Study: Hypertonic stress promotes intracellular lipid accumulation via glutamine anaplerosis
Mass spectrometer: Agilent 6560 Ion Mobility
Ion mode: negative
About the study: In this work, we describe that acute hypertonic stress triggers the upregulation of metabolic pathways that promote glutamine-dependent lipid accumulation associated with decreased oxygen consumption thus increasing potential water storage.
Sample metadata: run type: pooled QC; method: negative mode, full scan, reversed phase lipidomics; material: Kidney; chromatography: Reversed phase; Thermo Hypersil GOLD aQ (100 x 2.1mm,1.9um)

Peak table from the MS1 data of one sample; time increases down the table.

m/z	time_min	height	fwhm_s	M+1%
274.9959	8.44	9.4e3	7	-
495.4412	8.47	1.5e4	12	33
501.0170	8.47	8.1e3	12	-
304.9981	8.49	8.6e3	8	-
313.0781	8.49	8.5e3	8	-
239.0593	8.49	7.9e3	9	-
165.0408	8.50	2.5e4	8	-
369.0069	8.50	1.0e4	8	-
264.9910	8.54	8.8e3	24	-
367.0117	8.54	8.3e3	8	-
403.0142	8.59	7.8e3	6	-
281.0002	8.60	1.1e4	33	-
244.9972	8.65	9.6e3	20	-
387.0123	8.67	9.0e3	12	-
280.9982	8.69	1.1e4	4	-
445.0184	8.69	8.8e3	9	-
231.0048	8.69	7.9e3	16	-
305.0197	8.69	7.9e3	13	-
315.0041	8.69	7.9e3	11	-
230.9878	8.70	8.3e3	16	-
345.0080	8.72	1.0e4	23	-
282.9978	8.72	8.7e3	11	-
274.9986	8.72	8.4e3	16	-
218.9879	8.72	7.8e3	22	-
245.0022	8.73	8.1e3	10	-
834.5496	8.75	1.4e4	29	-
808.5341	8.75	1.0e4	20	-
349.0078	8.77	1.0e4	45	-
593.4064	8.77	9.9e3	14	-
489.2726	8.78	9.0e3	24	-
1269.7653	8.80	1.8e4	7	87
185.0278	8.80	1.3e4	11	-
395.2429	8.80	1.0e4	4	-
785.0462	8.80	9.4e3	319	-
409.0113	8.80	9.1e3	110	-
158.9766	8.80	9.0e3	25	-
254.9959	8.80	9.0e3	11	-
713.0382	8.80	8.8e3	157	-
1286.7548	8.80	8.2e3	4	81
173.0451	8.82	1.5e4	11	-
313.0063	8.82	1.0e4	65	-
721.0411	8.82	1.0e4	297	-
451.0169	8.82	9.6e3	105	-
127.0399	8.82	9.1e3	22	-
847.0515	8.82	8.9e3	158	-
139.0067	8.82	8.2e3	14	-
859.0517	8.82	8.0e3	195	-
431.2281	8.82	7.8e3	32	-
165.0189	8.83	1.4e4	10	-
369.0083	8.83	1.1e4	24	-
459.2280	8.83	9.6e3	14	-
663.0331	8.83	9.5e3	318	-
298.9953	8.85	9.4e3	9	-
555.0236	8.85	9.0e3	48	-
507.0225	8.85	8.9e3	133	-
276.9920	8.85	8.6e3	13	-
505.3315	8.85	8.2e3	5	-
379.0085	8.88	1.0e4	54	-
317.0054	8.88	9.6e3	14	-
761.0438	8.88	9.5e3	320	-
818.5542	8.88	9.3e3	27	-
393.0120	8.88	9.0e3	140	-
835.5523	8.88	8.1e3	31	-
281.0030	8.90	1.1e4	12	-
299.0049	8.92	9.2e3	7	-
230.9992	8.92	8.5e3	15	-
337.0080	8.93	1.1e4	36	-
451.0060	8.95	1.0e4	5	-
425.0136	8.95	9.5e3	44	-
263.0098	8.95	9.3e3	13	-
411.0139	8.97	1.0e4	142	-
214.9947	8.97	8.7e3	59	-
218.9986	8.97	8.0e3	9	-
331.0046	8.98	1.2e4	181	-
369.0038	8.98	1.2e4	32	-
509.0230	8.98	1.0e4	240	-
329.0068	8.98	1.0e4	30	-
273.0100	9.00	1.0e4	7	-
443.0208	9.00	9.2e3	8	-
295.0021	9.03	8.4e3	7	-
264.9911	9.05	1.1e4	44	-
297.0020	9.05	1.1e4	91	-
375.0072	9.05	1.0e4	123	-
325.0028	9.05	9.4e3	121	-
395.0112	9.07	1.2e4	79	-
629.0313	9.07	1.1e4	199	-
263.0036	9.07	9.4e3	8	-
367.0141	9.07	9.3e3	10	-
298.9945	9.07	9.1e3	10	-
229.0079	9.07	9.0e3	88	-
327.0041	9.07	8.8e3	88	-
299.0139	9.07	8.3e3	10	-
228.9911	9.07	8.3e3	127	-
465.4310	9.08	1.9e4	14	37
363.0092	9.10	1.1e4	89	-
273.0104	9.10	1.1e4	28	-
327.0018	9.10	8.8e3	18	-
254.9877	9.12	1.1e4	50	-
295.0059	9.13	8.7e3	13	-
624.4246	9.15	2.2e4	9	40
271.0032	9.17	9.0e3	31	-
292.9976	9.17	7.9e3	48	-
266.9879	9.18	8.6e3	7	-
240.9906	9.18	7.8e3	5	-
445.0166	9.20	1.0e4	209	-
230.9968	9.22	7.9e3	7	-
254.9943	9.23	8.8e3	7	-
677.4339	9.25	1.6e4	8	44
369.3008	9.25	1.2e4	10	-
279.0039	9.25	8.6e3	116	-
335.2951	9.27	2.3e4	9	-
536.3723	9.30	1.4e4	9	-
813.5976	9.30	1.1e4	9	-
347.0056	9.32	8.3e3	19	-
231.0042	9.33	9.7e3	33	-
393.0143	9.33	9.7e3	27	-
263.0041	9.33	9.6e3	32	-
401.0101	9.35	1.4e4	243	-
276.9962	9.35	1.1e4	74	-
162.9828	9.35	1.1e4	37	-
329.0058	9.35	1.1e4	92	-
303.0038	9.35	9.7e3	85	-
267.0008	9.35	8.7e3	17	-
829.5933	9.37	1.5e4	11	67
304.9993	9.37	1.1e4	21	-
411.0085	9.37	1.0e4	7	-
295.0036	9.37	9.6e3	14	-
562.3874	9.38	1.3e4	18	36
447.0189	9.38	1.2e4	197	-
283.0043	9.38	1.1e4	60	-
417.0126	9.38	1.1e4	174	-
441.0122	9.38	1.0e4	110	-
261.0002	9.38	8.2e3	29	-
265.0091	9.38	8.1e3	44	-
281.0003	9.40	1.3e4	76	-
209.0033	9.40	1.2e4	212	-
242.9915	9.40	1.2e4	18	-
274.9993	9.40	1.0e4	77	-
216.9921	9.40	8.0e3	14	-
377.0111	9.42	1.0e4	44	-
244.9966	9.42	9.7e3	20	-
230.9876	9.42	9.4e3	33	-
836.5649	9.42	9.4e3	15	62
425.0148	9.42	9.0e3	56	-
293.0007	9.43	8.3e3	14	-
252.9910	9.43	8.2e3	134	-
820.5690	9.45	9.5e3	12	-
243.0049	9.45	8.1e3	34	-
1144.9264	9.48	8.8e3	148	-
371.0100	9.50	1.0e4	111	-
639.0306	9.50	1.0e4	7	-
375.0089	9.50	1.0e4	13	-
699.0385	9.50	1.0e4	248	-
535.0221	9.50	1.0e4	329	-
276.9994	9.50	9.9e3	15	-
158.9769	9.50	9.4e3	17	-
827.0499	9.50	8.6e3	320	-
919.0569	9.50	8.2e3	285	-
381.0098	9.51	1.1e4	233	-
711.0387	9.51	1.0e4	320	-
733.0416	9.51	1.0e4	318	-
493.0215	9.51	1.0e4	304	-
557.0271	9.51	1.0e4	241	-
631.0303	9.51	9.9e3	323	-
735.0425	9.51	9.8e3	319	-
823.0482	9.51	9.5e3	320	-
713.0394	9.51	9.4e3	126	-
857.0517	9.51	9.0e3	244	-
901.0555	9.51	8.9e3	238	-
875.0536	9.51	8.7e3	322	-
953.0602	9.51	8.2e3	151	-
899.0557	9.51	8.2e3	302	-
895.0552	9.51	8.0e3	261	-
889.0551	9.51	7.8e3	324	-
431.0142	9.53	1.2e4	278	-
611.0308	9.53	1.1e4	322	-
379.0099	9.53	1.1e4	138	-
559.0268	9.53	1.1e4	260	-
725.0405	9.53	1.1e4	326	-
689.0380	9.53	1.1e4	254	-
641.0336	9.53	1.0e4	321	-
615.0309	9.53	1.0e4	324	-
345.1555	9.53	1.0e4	10	-
739.0420	9.53	1.0e4	319	-
599.0278	9.53	9.9e3	192	-
443.0168	9.53	9.9e3	108	-
745.0411	9.53	9.9e3	237	-
617.0304	9.53	9.6e3	169	-
767.0454	9.53	9.6e3	325	-
845.0513	9.53	9.0e3	238	-
317.1600	9.53	8.3e3	45	-
447.2223	9.53	8.2e3	9	-
865.5021	9.55	2.2e4	10	56
495.4416	9.55	1.7e4	18	-
846.5860	9.55	1.3e4	13	52
563.0249	9.55	1.2e4	328	-
583.0285	9.55	1.2e4	281	-
609.0305	9.55	1.1e4	324	-
661.0344	9.55	1.1e4	316	-
553.4824	9.55	1.1e4	12	-
587.0277	9.55	1.1e4	257	-
779.0460	9.55	1.1e4	183	-
751.0434	9.55	1.0e4	250	-
701.0389	9.55	1.0e4	261	-
415.2329	9.55	1.0e4	12	-
715.0399	9.55	1.0e4	321	-
185.0816	9.55	1.0e4	22	-
741.0406	9.55	1.0e4	322	-
775.0445	9.55	9.9e3	262	-
647.0336	9.55	9.8e3	290	-
789.0459	9.55	9.8e3	318	-
755.0434	9.55	9.5e3	202	-
805.0469	9.55	9.5e3	207	-
387.2013	9.55	9.4e3	21	-
855.0513	9.55	9.2e3	318	-
897.0551	9.55	9.0e3	240	-
865.0532	9.55	9.0e3	244	-
403.1966	9.55	8.9e3	13	-
861.0521	9.55	8.9e3	247	-
841.0497	9.55	8.8e3	240	-
849.0520	9.55	8.7e3	321	-
778.5026	9.55	8.7e3	14	-
947.0596	9.55	8.5e3	242	-
883.0539	9.55	8.5e3	318	-
479.4462	9.55	8.4e3	12	-
355.2849	9.55	8.3e3	76	-
461.2374	9.55	8.3e3	11	-
905.0557	9.55	8.1e3	316	-
231.0871	9.55	8.1e3	10	-
981.0626	9.55	7.9e3	238	-
185.0279	9.56	2.5e4	7	-
1270.7608	9.56	2.1e4	7	80
1253.7699	9.56	1.9e4	7	81
459.2286	9.56	1.3e4	10	-
139.0070	9.56	1.3e4	8	-
489.2728	9.56	1.2e4	11	-
265.1478	9.56	1.2e4	6	-
593.5140	9.56	1.2e4	13	-
605.0306	9.56	1.2e4	283	-
545.0238	9.56	1.1e4	321	-
747.0434	9.56	1.1e4	240	-
397.2075	9.56	1.1e4	6	-
485.0180	9.56	1.1e4	313	-
691.0367	9.56	1.1e4	244	-
589.0304	9.56	1.1e4	238	-
523.4721	9.56	1.0e4	20	-
431.2277	9.56	1.0e4	10	-
357.1901	9.56	1.0e4	15	-
553.0249	9.56	1.0e4	229	-
621.0328	9.56	1.0e4	258	-
491.0196	9.56	1.0e4	155	-
703.0398	9.56	1.0e4	242	-
603.0309	9.56	1.0e4	324	-
623.0326	9.56	1.0e4	326	-
695.0359	9.56	9.9e3	322	-
685.0384	9.56	9.8e3	322	-
815.0485	9.56	9.8e3	248	-
719.0406	9.56	9.8e3	318	-
781.0464	9.56	9.7e3	266	-
801.0474	9.56	9.7e3	303	-
111.0450	9.56	9.6e3	11	-
489.0193	9.56	9.6e3	151	-
729.0411	9.56	9.5e3	318	-
459.0180	9.56	9.5e3	101	-
917.5400	9.56	9.5e3	6	-
773.0435	9.56	9.4e3	318	-
853.0517	9.56	9.0e3	264	-
731.0414	9.56	8.8e3	216	-
869.0523	9.56	8.8e3	243	-
359.1706	9.56	8.8e3	6	-
881.0542	9.56	8.8e3	306	-
859.0525	9.56	8.7e3	128	-
565.5189	9.56	8.6e3	18	-
127.0399	9.56	8.5e3	15	-
941.0601	9.56	8.3e3	244	-
299.1493	9.56	8.3e3	13	-
917.0570	9.56	8.3e3	288	-
313.1641	9.56	8.1e3	12	-
909.0572	9.56	8.1e3	242	-
139.0761	9.56	8.1e3	13	-
891.0546	9.56	8.1e3	286	-
425.0187	9.56	8.1e3	12	-
199.0005	9.56	8.1e3	129	-
129.9757	9.56	8.0e3	6	-
915.0562	9.56	8.0e3	239	-
439.3795	9.56	7.8e3	8	-
505.2639	9.56	7.8e3	13	-
965.0615	9.56	7.8e3	240	-
667.5138	9.56	7.7e3	6	-
481.0178	9.58	1.2e4	253	-
527.0234	9.58	1.2e4	323	-
655.0353	9.58	1.1e4	268	-
505.0194	9.58	1.1e4	198	-
541.0251	9.58	1.0e4	249	-
723.0400	9.58	1.0e4	304	-
567.0251	9.58	1.0e4	278	-
707.0395	9.58	1.0e4	104	-
573.0276	9.58	1.0e4	144	-
677.0350	9.58	1.0e4	237	-
653.0356	9.58	1.0e4	243	-
709.0377	9.58	1.0e4	320	-
807.0468	9.58	9.8e3	247	-
765.0446	9.58	9.8e3	241	-
829.0502	9.58	9.6e3	241	-
825.0490	9.58	9.5e3	198	-
783.0458	9.58	9.5e3	321	-
811.0484	9.58	9.4e3	244	-
759.0420	9.58	9.4e3	321	-
803.0471	9.58	9.3e3	313	-
819.0481	9.58	9.3e3	317	-
839.0500	9.58	9.1e3	241	-
813.0489	9.58	9.1e3	228	-
931.0584	9.58	9.1e3	246	-
799.0484	9.58	9.0e3	318	-
911.0568	9.58	8.8e3	240	-
809.0469	9.58	8.8e3	319	-
433.2439	9.58	8.7e3	5	-
835.0498	9.58	8.7e3	240	-
763.0443	9.58	8.6e3	242	-
877.0541	9.58	8.5e3	239	-
445.2433	9.58	7.9e3	11	-
595.0276	9.60	1.2e4	328	-
369.0090	9.60	1.1e4	15	-
517.0204	9.60	1.1e4	236	-
659.0343	9.60	1.1e4	322	-
645.0315	9.60	1.1e4	318	-
793.0464	9.60	1.0e4	239	-
521.0228	9.60	9.7e3	239	-
717.0415	9.60	9.4e3	153	-
837.0498	9.60	9.4e3	239	-
851.0514	9.60	9.0e3	242	-
777.0440	9.60	8.6e3	187	-
921.0573	9.60	8.6e3	240	-
863.0533	9.60	8.5e3	322	-
929.0588	9.60	8.4e3	239	-
913.0576	9.60	8.3e3	321	-
879.0540	9.60	8.3e3	168	-
885.0546	9.60	8.2e3	318	-
933.0578	9.60	7.9e3	246	-
173.0453	9.61	1.3e4	12	-
569.0265	9.61	1.2e4	194	-
593.0301	9.61	1.1e4	321	-
613.0287	9.61	1.1e4	243	-
607.0315	9.61	1.1e4	322	-
627.0311	9.61	1.1e4	316	-
743.0418	9.61	1.0e4	210	-
283.0020	9.61	1.0e4	11	-
219.0040	9.61	9.7e3	33	-
771.0449	9.61	9.3e3	244	-
669.0358	9.63	1.1e4	242	-
657.0361	9.63	1.0e4	351	-
407.0112	9.63	1.0e4	120	-
843.0512	9.63	1.0e4	241	-
791.0450	9.63	1.0e4	319	-
749.0443	9.63	9.2e3	322	-
873.0531	9.63	8.7e3	318	-
901.5433	9.63	7.9e3	6	-
523.0217	9.65	1.2e4	204	-
429.0163	9.65	1.0e4	260	-
273.0155	9.65	9.9e3	13	-
821.0490	9.65	9.4e3	158	-
635.0339	9.65	9.2e3	166	-
831.0509	9.65	8.7e3	321	-
235.0004	9.65	7.9e3	202	-
413.0129	9.66	1.1e4	129	-
311.0064	9.66	7.8e3	108	-
441.0137	9.68	1.0e4	63	-
297.0028	9.68	8.4e3	23	-
401.0070	9.70	1.3e4	8	-
457.0172	9.70	9.8e3	151	-
397.0133	9.71	1.1e4	239	-
443.0135	9.71	1.0e4	12	-
228.9910	9.71	8.3e3	8	-
791.4876	9.73	2.4e4	18	-
337.0077	9.73	1.1e4	30	-
295.0044	9.73	9.0e3	12	-
303.0003	9.73	8.6e3	7	-
270.9977	9.73	7.8e3	6	-
165.0409	9.75	2.5e4	8	-
313.0787	9.75	8.6e3	6	-
231.0048	9.76	1.0e4	14	-
417.0141	9.78	1.1e4	31	-
337.0281	9.78	8.6e3	13	-
808.5363	9.78	8.5e3	17	-
369.0068	9.80	1.3e4	25	-
792.4925	9.80	1.3e4	13	-
242.9884	9.80	1.2e4	67	-
754.5037	9.81	1.0e4	9	-
443.0189	9.81	9.1e3	23	-
347.0091	9.86	9.2e3	18	-
738.5100	9.90	9.0e3	6	-
216.9918	9.91	9.6e3	57	-
173.0451	9.96	7.8e3	11	-
820.5699	10.00	1.5e4	16	48
387.0152	10.08	1.3e4	77	-
818.5519	10.08	9.9e3	17	66
717.5146	10.10	1.7e4	5	39
846.5859	10.10	1.6e4	21	44
401.0099	10.10	1.4e4	79	-
273.0124	10.10	1.1e4	5	-
